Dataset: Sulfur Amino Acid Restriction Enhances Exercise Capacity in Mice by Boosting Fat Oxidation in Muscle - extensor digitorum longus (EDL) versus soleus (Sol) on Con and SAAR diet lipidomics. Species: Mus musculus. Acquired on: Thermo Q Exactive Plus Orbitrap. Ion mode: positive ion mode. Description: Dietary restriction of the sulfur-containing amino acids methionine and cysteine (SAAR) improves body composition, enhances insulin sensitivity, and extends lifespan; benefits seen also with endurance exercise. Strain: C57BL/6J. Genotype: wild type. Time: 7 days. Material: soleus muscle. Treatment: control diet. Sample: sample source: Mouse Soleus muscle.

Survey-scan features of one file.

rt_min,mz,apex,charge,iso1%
13.65,648.522,5.5e4,-,-
13.65,610.183,5.3e4,-,-
13.65,408.367,5.2e4,-,-
13.67,864.265,2.2e5,1,67
13.67,981.859,2.1e5,-,-
13.67,750.558,1.8e5,1,56
13.67,697.364,1.4e5,-,-
13.67,669.334,1.3e5,-,-
13.67,826.476,1.2e5,-,-
13.67,786.706,9.5e4,-,-
13.67,647.502,8.7e4,-,-
13.67,828.754,8.2e4,-,-
13.67,450.357,7.5e4,-,-
13.70,860.743,3.7e5,-,-
13.70,874.759,1.5e5,-,-
13.70,651.566,1.5e5,-,-
13.70,516.425,1.4e5,-,-
13.70,822.599,1.3e5,-,-
13.70,888.774,9.3e4,-,-
13.70,747.600,8.9e4,-,-
13.70,259.282,8.0e4,-,-
13.70,288.253,6.9e4,-,-
13.70,817.755,6.7e4,-,-
13.70,371.326,6.7e4,-,-
13.72,790.702,5.0e5,-,-
13.72,800.759,2.6e5,-,-
13.72,795.571,2.1e5,-,-
13.72,765.526,2.0e5,-,-
13.72,785.679,1.4e5,-,-
13.72,385.345,1.3e5,-,-
13.72,835.731,1.1e5,-,-
13.72,427.377,1.1e5,-,-
13.72,814.776,8.2e4,-,-
13.72,844.584,6.9e4,-,-
13.72,749.685,6.8e4,-,-
13.72,701.023,6.7e4,-,-
13.72,830.770,6.2e4,-,-
13.74,694.458,2.0e5,1,52
13.74,878.567,1.5e5,-,-
13.74,399.365,8.1e4,-,-
13.77,829.051,4.9e5,-,-
13.77,690.505,2.5e5,1,40
13.77,740.577,1.1e5,-,-
13.77,744.581,6.8e4,-,-
13.77,790.589,5.1e4,-,-
13.79,910.554,3.4e5,1,59
13.79,690.541,1.2e5,-,-
13.79,807.834,1.0e5,-,-
13.81,805.849,2.8e5,1,46
13.81,923.684,1.2e5,-,-
13.84,831.556,4.2e5,-,-
13.84,794.060,3.1e5,-,-
13.84,757.896,1.7e5,-,-
13.84,893.671,1.4e5,-,-
13.84,924.687,1.3e5,-,-
13.84,806.304,1.3e5,-,-
13.86,838.537,3.4e5,1,71
13.86,776.523,2.6e5,1,46
13.86,764.555,2.1e5,1,48
13.86,692.557,1.5e5,-,-
13.86,776.557,9.7e4,-,-
13.88,796.526,2.2e5,-,-
13.88,816.617,1.4e5,-,-
13.88,759.234,1.3e5,1,71
13.88,284.294,7.2e4,-,-
13.88,862.551,7.1e4,-,-
13.91,845.527,3.8e5,-,-
13.91,806.062,1.8e5,-,-
13.91,742.572,1.6e5,-,-
13.91,778.572,1.2e5,-,-
13.93,965.863,3.0e5,1,30
13.93,814.571,2.8e5,1,67
13.93,816.548,2.5e5,-,-
13.93,820.523,1.9e5,1,44
13.93,866.625,1.7e5,-,-
13.93,394.351,9.0e4,-,-
13.93,906.598,8.2e4,-,-
13.93,616.462,8.1e4,-,-
13.95,913.528,2.4e5,-,-
13.95,840.619,2.3e5,1,52
13.95,805.053,2.1e5,-,-
13.95,651.342,1.5e5,-,-
13.95,368.387,1.3e5,-,-
13.95,816.621,1.1e5,-,-
13.95,430.375,8.7e4,-,-
13.95,640.585,8.5e4,-,-
13.95,538.555,6.5e4,-,-
13.95,279.231,5.9e4,-,-
13.98,665.596,6.2e5,1,47
13.98,766.573,2.7e5,1,49
13.98,533.414,1.9e5,-,-
13.98,890.636,1.9e5,1,53
13.98,418.221,1.9e5,-,-
13.98,383.330,1.4e5,-,-
13.98,669.619,1.3e5,-,-
13.98,830.056,1.3e5,1,80
13.98,816.588,1.3e5,1,55
13.98,772.612,1.2e5,-,-
13.98,639.580,1.2e5,-,-
13.98,428.336,1.1e5,-,-
13.98,780.791,1.1e5,1,76
13.98,589.460,1.0e5,-,-
13.98,551.631,9.3e4,-,-
13.98,819.065,9.0e4,-,-
13.98,672.524,7.6e4,-,-
13.98,402.336,6.4e4,-,-
14.00,792.553,5.9e5,1,61
14.00,744.679,4.8e5,-,-
14.00,526.315,2.5e5,-,-
14.00,768.550,1.9e5,1,47
14.00,369.351,1.7e5,-,-
14.00,576.465,1.7e5,-,-
14.00,546.284,1.3e5,-,-
14.00,675.676,1.0e5,-,-
14.00,564.428,9.0e4,-,-
14.00,288.252,9.0e4,-,-
14.00,807.065,8.7e4,-,-
14.00,833.346,8.3e4,-,-
14.00,552.482,7.2e4,-,-
14.00,411.309,6.4e4,-,-
14.00,334.185,6.1e4,-,-
14.02,870.538,2.0e5,1,58
14.02,907.841,1.6e5,1,64
14.02,679.574,1.5e5,1,61
14.02,700.634,9.3e4,-,-
14.02,620.491,7.1e4,-,-
14.02,711.639,6.9e4,-,-
14.02,831.812,6.9e4,-,-
14.05,716.556,1.8e5,1,48
14.05,846.540,1.6e5,1,65
14.05,448.349,1.4e5,-,-
14.05,478.279,1.1e5,-,-
14.05,807.846,1.1e5,-,-
14.05,327.200,6.3e4,-,-
14.05,964.712,6.2e4,-,-
14.07,735.635,5.3e5,1,50
14.07,725.607,4.5e5,-,-
14.07,623.502,3.8e5,1,44
14.07,696.648,3.4e5,-,-
14.07,695.642,2.9e5,-,-
14.07,866.637,1.8e5,1,56
14.07,694.459,1.4e5,1,51
14.07,881.637,1.4e5,-,-
14.07,512.430,1.3e5,-,-
14.07,677.431,1.2e5,-,-
14.07,739.594,1.1e5,-,-
14.07,710.684,5.7e4,-,-
14.09,812.758,6.1e5,1,62
14.09,882.599,2.4e5,1,72
14.09,802.477,2.3e5,1,44
14.09,419.242,1.5e5,-,-
14.09,830.770,1.5e5,1,61
14.09,851.624,1.4e5,-,-
14.09,858.765,1.4e5,1,69
14.09,822.539,1.0e5,-,-
14.09,765.194,9.2e4,-,-
14.09,527.319,8.2e4,-,-
14.09,674.619,8.0e4,-,-
14.12,808.486,4.4e5,1,52
14.12,718.573,3.6e5,1,54
14.12,771.706,3.4e5,1,52
14.12,738.503,2.3e5,1,45
14.12,811.701,2.1e5,-,-
14.12,533.403,1.8e5,-,-
14.12,795.707,1.7e5,1,70
14.12,788.749,1.4e5,-,-
14.12,809.722,1.3e5,-,-
14.12,352.320,8.4e4,-,-
14.12,701.024,8.3e4,-,-
14.12,842.635,7.7e4,-,-
14.12,298.346,6.9e4,-,-
14.14,722.512,3.0e5,-,-
14.14,762.503,2.6e5,1,44
14.14,723.380,2.4e5,-,-
14.14,764.758,2.2e5,-,-
14.14,768.680,2.1e5,-,-
14.14,458.102,1.9e5,-,-
14.14,782.695,1.8e5,-,-
14.14,754.765,9.1e4,-,-
14.14,670.337,9.1e4,-,-
14.14,585.240,7.9e4,-,-
14.14,658.524,7.6e4,-,-
14.14,284.330,6.9e4,-,-
14.14,450.357,6.3e4,-,-
14.16,790.702,4.5e5,-,-
14.16,794.508,2.5e5,1,36
14.16,732.661,1.7e5,-,-
14.16,746.510,1.1e5,-,-
14.16,782.712,9.2e4,-,-
14.16,726.707,8.6e4,-,-
14.16,870.599,7.9e4,-,-
14.16,705.589,7.0e4,-,-
14.16,266.283,6.9e4,-,-
14.16,318.190,6.3e4,-,-
14.16,332.330,5.6e4,-,-
14.16,709.025,5.6e4,-,-
14.19,981.858,2.0e5,1,63
14.19,841.527,1.1e5,-,-
14.19,733.933,1.1e5,-,-
14.19,634.451,1.1e5,-,-
